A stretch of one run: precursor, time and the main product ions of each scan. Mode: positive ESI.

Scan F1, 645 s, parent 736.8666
- 158.962|33
- 216.923|12
- 226.948|100
- 227.949|14
- 268.952|11
- 294.933|12
- 301.204|12
- 362.922|36
- 363.919|11
- 368.076|11
- 378.884|13
- 422.883|12
- 430.908|37
- 431.912|15
- 463.068|15
- 498.875|12
- 499.883|12
- 533.008|11
- 537.317|11
- 566.884|15
- 634.874|29
- 702.853|16

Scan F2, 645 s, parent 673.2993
- 90.980|8
- 142.937|17
- 197.980|11
- 200.951|29
- 226.949|36
- 264.935|9
- 265.961|20
- 268.942|9
- 294.939|9
- 334.023|8
- 336.924|18
- 362.243|7
- 362.926|15
- 404.939|10
- 430.913|14
- 440.142|9
- 537.317|100
- 538.318|27
- 539.324|21
- 540.594|8
- 542.340|9
- 636.438|8

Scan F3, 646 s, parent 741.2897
- 200.949|22
- 216.923|16
- 226.948|100
- 227.952|18
- 294.934|18
- 304.974|18
- 336.926|52
- 379.934|18
- 401.927|32
- 404.916|16
- 430.924|30
- 442.865|16
- 459.260|17
- 475.284|20
- 499.906|27
- 537.315|81
- 538.315|63
- 539.319|32
- 566.888|21
- 673.296|18
- 678.507|17
- 739.510|28

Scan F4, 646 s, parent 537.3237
- 104.988|8
- 129.989|14
- 142.938|95
- 142.974|8
- 143.940|7
- 158.964|19
- 162.948|8
- 186.952|8
- 197.976|12
- 198.958|8
- 200.952|27
- 229.961|7
- 265.967|11
- 282.271|8
- 298.931|9
- 365.191|7
- 417.038|8
- 477.305|23
- 478.299|13
- 481.255|8
- 535.360|8
- 537.320|100

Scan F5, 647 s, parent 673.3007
- 130.993|16
- 142.958|18
- 158.964|57
- 200.954|28
- 223.097|17
- 226.950|100
- 249.158|17
- 265.961|69
- 268.956|16
- 268.982|19
- 279.986|18
- 336.927|48
- 376.956|17
- 430.912|16
- 440.927|20
- 489.934|16
- 537.325|80
- 538.325|48
- 539.315|18
- 572.865|17
- 617.615|20
- 636.413|17

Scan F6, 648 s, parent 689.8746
- 135.007|16
- 158.969|24
- 216.922|24
- 226.951|100
- 276.947|17
- 294.936|15
- 336.909|14
- 352.899|13
- 362.927|32
- 404.919|15
- 415.020|14
- 420.010|14
- 420.886|20
- 430.915|31
- 432.948|16
- 469.928|16
- 498.902|32
- 499.901|13
- 566.900|24
- 616.812|16
- 619.408|15
- 687.391|14

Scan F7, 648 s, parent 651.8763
- 106.962|12
- 135.002|13
- 158.965|40
- 200.951|14
- 201.054|12
- 218.937|15
- 226.876|13
- 226.950|100
- 227.970|17
- 242.922|17
- 243.946|18
- 259.912|13
- 265.973|12
- 280.199|14
- 362.915|14
- 378.078|13
- 378.906|15
- 404.918|13
- 430.924|14
- 494.987|14
- 587.539|12
- 648.412|25

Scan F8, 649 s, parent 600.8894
- 158.966|23
- 159.966|11
- 200.948|13
- 218.156|9
- 226.949|100
- 227.950|20
- 236.132|11
- 294.939|16
- 310.923|11
- 356.679|11
- 362.927|42
- 362.980|11
- 379.901|10
- 379.956|9
- 382.295|10
- 420.902|10
- 430.913|21
- 431.922|12
- 498.900|26
- 532.855|10
- 567.896|11
- 597.438|13

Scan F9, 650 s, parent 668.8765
- 158.961|39
- 174.936|22
- 200.952|16
- 208.949|19
- 226.950|100
- 227.950|16
- 262.955|20
- 294.938|21
- 311.141|20
- 362.925|32
- 362.979|21
- 404.923|29
- 430.906|64
- 431.913|17
- 465.214|16
- 498.898|34
- 566.893|43
- 567.892|18
- 598.265|19
- 601.502|21
- 634.870|22
- 666.513|18

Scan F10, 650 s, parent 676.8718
- 129.987|17
- 143.079|20
- 158.962|28
- 174.936|16
- 197.969|15
- 198.973|17
- 200.951|97
- 216.918|17
- 226.950|100
- 227.950|15
- 239.967|16
- 265.961|63
- 268.950|19
- 307.165|23
- 307.951|17
- 318.056|20
- 336.929|53
- 381.186|19
- 404.915|18
- 430.901|22
- 472.899|17
- 636.441|16

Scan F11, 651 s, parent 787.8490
- 158.961|27
- 159.976|15
- 200.946|19
- 202.988|13
- 218.921|14
- 226.952|100
- 242.923|30
- 291.898|18
- 310.918|14
- 311.932|14
- 362.923|68
- 363.924|15
- 378.899|22
- 401.927|15
- 430.913|22
- 446.898|15
- 498.907|18
- 539.236|14
- 540.911|22
- 556.852|15
- 558.864|17
- 613.466|15

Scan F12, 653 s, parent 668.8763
- 132.874|10
- 158.967|22
- 197.984|11
- 226.953|100
- 228.952|10
- 297.131|12
- 336.931|16
- 358.144|10
- 362.930|49
- 364.933|10
- 404.922|9
- 406.189|11
- 430.917|29
- 430.992|11
- 431.919|13
- 467.304|9
- 498.913|22
- 566.887|31
- 567.885|16
- 634.869|13
- 665.394|9
- 667.352|10

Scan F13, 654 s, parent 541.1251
- 106.953|17
- 107.966|13
- 108.949|12
- 128.953|10
- 129.992|15
- 135.004|16
- 150.127|15
- 158.963|26
- 174.955|15
- 197.973|14
- 200.952|100
- 201.967|17
- 203.227|12
- 226.953|33
- 239.124|14
- 242.934|15
- 243.937|27
- 347.234|14
- 498.274|14
- 538.578|13
- 539.354|14
- 541.118|98

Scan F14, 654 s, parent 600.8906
- 150.017|13
- 158.964|45
- 226.953|100
- 252.962|12
- 325.210|16
- 326.901|11
- 328.041|10
- 354.893|11
- 362.929|36
- 364.929|11
- 366.897|11
- 430.911|23
- 430.981|10
- 467.360|11
- 498.913|13
- 499.912|11
- 535.180|14
- 566.898|15
- 567.908|11
- 597.324|10
- 598.397|13
- 598.444|21

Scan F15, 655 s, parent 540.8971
- 104.008|16
- 106.956|22
- 129.986|59
- 132.989|15
- 158.967|22
- 197.977|35
- 200.953|100
- 201.111|22
- 226.949|79
- 227.954|13
- 265.965|25
- 267.977|15
- 276.872|13
- 281.147|18
- 315.084|15
- 363.927|13
- 471.242|14
- 473.270|17
- 473.777|13
- 483.329|17
- 497.201|17
- 539.259|14

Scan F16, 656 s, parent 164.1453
- 107.059|14
- 107.082|17
- 118.068|4
- 119.069|19
- 120.080|42
- 121.090|18
- 122.093|8
- 134.097|100
- 135.104|77
- 136.105|39
- 145.070|8
- 146.098|13
- 147.107|25
- 148.112|45
- 149.123|49
- 150.116|11
- 150.829|6
- 164.145|33

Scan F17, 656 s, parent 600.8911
- 158.965|52
- 226.952|100
- 226.989|7
- 227.958|8
- 253.093|8
- 294.941|14
- 311.931|10
- 326.876|7
- 328.981|10
- 329.233|7
- 333.170|8
- 336.919|8
- 362.926|19
- 404.937|8
- 430.915|24
- 431.922|10
- 498.918|12
- 503.761|7
- 556.849|8
- 566.904|9
- 598.345|7
- 599.338|10

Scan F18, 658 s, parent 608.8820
- 90.974|13
- 158.971|19
- 200.965|62
- 202.966|15
- 226.964|41
- 227.966|16
- 242.965|16
- 265.976|57
- 268.979|15
- 270.993|17
- 336.945|100
- 340.279|12
- 362.943|27
- 379.962|13
- 404.931|39
- 406.765|12
- 406.953|12
- 430.934|14
- 447.965|15
- 450.979|15
- 567.955|16
- 589.579|16

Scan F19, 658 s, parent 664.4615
- 107.972|18
- 158.976|37
- 216.935|43
- 226.965|100
- 229.007|20
- 242.956|17
- 266.978|17
- 270.996|19
- 292.255|16
- 294.958|22
- 322.266|19
- 336.931|16
- 352.927|22
- 353.916|19
- 354.912|17
- 354.926|16
- 362.937|20
- 403.212|17
- 420.911|17
- 430.940|32
- 438.239|36
- 661.534|18

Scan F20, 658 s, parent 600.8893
- 158.972|43
- 200.966|10
- 226.965|100
- 266.120|9
- 294.954|17
- 326.913|9
- 336.939|8
- 362.949|50
- 366.917|9
- 374.273|9
- 404.928|11
- 430.946|46
- 439.239|10
- 474.898|9
- 498.928|18
- 499.933|11
- 502.928|11
- 531.375|9
- 533.134|9
- 566.914|27
- 581.484|9
- 598.471|9

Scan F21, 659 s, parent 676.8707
- 158.988|18
- 200.982|56
- 226.987|100
- 227.993|17
- 243.985|18
- 244.962|14
- 266.005|25
- 271.021|14
- 295.031|15
- 336.978|72
- 337.975|20
- 339.026|16
- 362.978|40
- 404.978|33
- 427.974|16
- 430.984|16
- 431.026|20
- 469.997|33
- 472.974|28
- 637.499|21
- 651.934|15
- 660.909|16

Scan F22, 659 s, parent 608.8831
- 135.027|18
- 158.985|16
- 200.983|100
- 202.982|22
- 226.985|64
- 266.003|35
- 271.017|25
- 333.996|28
- 335.018|18
- 336.980|80
- 362.972|16
- 379.982|18
- 401.985|30
- 404.974|35
- 406.902|22
- 430.979|22
- 469.997|19
- 474.998|16
- 499.489|16
- 514.954|16
- 606.451|17
- 606.492|21

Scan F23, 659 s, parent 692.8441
- 158.990|16
- 190.944|22
- 198.030|20
- 200.988|16
- 216.957|25
- 226.906|18
- 226.984|100
- 265.998|28
- 294.983|16
- 341.210|15
- 352.953|27
- 354.949|13
- 362.985|20
- 459.352|15
- 502.965|17
- 592.930|18
- 593.492|16
- 607.573|15
- 608.957|15
- 624.537|14
- 633.482|14
- 689.576|18

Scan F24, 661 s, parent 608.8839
- 133.011|10
- 150.152|9
- 158.992|30
- 184.913|9
- 200.985|100
- 206.077|9
- 226.987|44
- 243.984|10
- 250.150|9
- 266.007|23
- 267.021|13
- 302.205|12
- 311.988|10
- 315.288|9
- 326.385|9
- 336.980|15
- 374.288|9
- 378.974|11
- 439.273|10
- 449.257|10
- 534.919|10
- 606.527|11

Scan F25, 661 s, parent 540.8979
- 130.007|16
- 158.993|28
- 181.980|11
- 198.006|25
- 200.986|100
- 226.992|26
- 238.995|12
- 266.006|10
- 271.014|10
- 299.360|16
- 305.264|11
- 311.166|9
- 339.235|11
- 366.958|11
- 405.195|13
- 441.386|16
- 471.453|9
- 485.476|15
- 497.456|12
- 502.584|15
- 503.587|13
- 538.437|10

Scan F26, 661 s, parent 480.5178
- 121.020|47
- 130.012|100
- 131.006|61
- 156.202|65
- 158.992|68
- 173.052|51
- 185.159|67
- 200.986|67
- 215.124|64
- 242.196|44
- 283.099|64
- 322.256|57
- 330.147|65
- 343.180|61
- 391.301|65
- 423.318|31
- 469.114|40
- 471.972|58
- 475.286|31
- 478.380|58

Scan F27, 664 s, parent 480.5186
- 90.979|50
- 121.109|80
- 129.999|68
- 158.970|92
- 209.031|42
- 224.065|53
- 226.968|76
- 228.249|100
- 230.084|50
- 232.946|27
- 256.275|64
- 284.318|36
- 340.372|83
- 343.253|67
- 347.232|99
- 350.995|45
- 371.185|62
- 413.312|85
- 440.239|89
- 460.379|42

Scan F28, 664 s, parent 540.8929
- 130.000|32
- 135.009|14
- 140.093|18
- 158.980|12
- 173.097|15
- 200.966|100
- 201.966|17
- 202.975|14
- 226.969|33
- 227.960|13
- 239.975|11
- 265.981|47
- 268.953|13
- 287.225|19
- 310.964|16
- 318.182|14
- 471.364|12
- 485.424|16
- 502.531|13
- 503.551|18
- 509.369|20
- 519.313|16

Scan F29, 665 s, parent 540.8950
- 129.990|19
- 133.999|7
- 135.012|9
- 135.063|8
- 158.966|17
- 159.969|9
- 160.966|10
- 200.957|100
- 226.958|15
- 242.926|9
- 265.967|12
- 279.143|8
- 283.288|11
- 293.161|9
- 320.874|7
- 333.204|9
- 336.923|7
- 379.926|9
- 499.235|7
- 502.502|7
- 539.231|9
- 539.343|7

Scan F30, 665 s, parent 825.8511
- 158.967|33
- 226.954|100
- 227.964|18
- 228.947|18
- 294.939|21
- 310.990|14
- 336.931|16
- 362.932|32
- 401.948|31
- 427.216|15
- 430.923|26
- 488.888|16
- 498.913|15
- 556.884|18
- 557.908|17
- 566.884|15
- 621.195|18
- 621.919|17
- 747.856|14
- 757.441|22
- 812.840|16
- 823.731|15

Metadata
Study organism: Scleractinia
MS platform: maXis
Study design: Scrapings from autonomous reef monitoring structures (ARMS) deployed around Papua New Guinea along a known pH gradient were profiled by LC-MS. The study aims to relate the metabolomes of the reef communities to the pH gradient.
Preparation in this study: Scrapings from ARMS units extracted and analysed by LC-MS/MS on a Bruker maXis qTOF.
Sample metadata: setting: coral reef with pH gradient, Papua New Guinea; material: ARMS unit scrapings; method: maXis qTOF LC-MS
Title: Papua New Guinea pH gradient ARMS
Keywords: marine, coral, ARMS
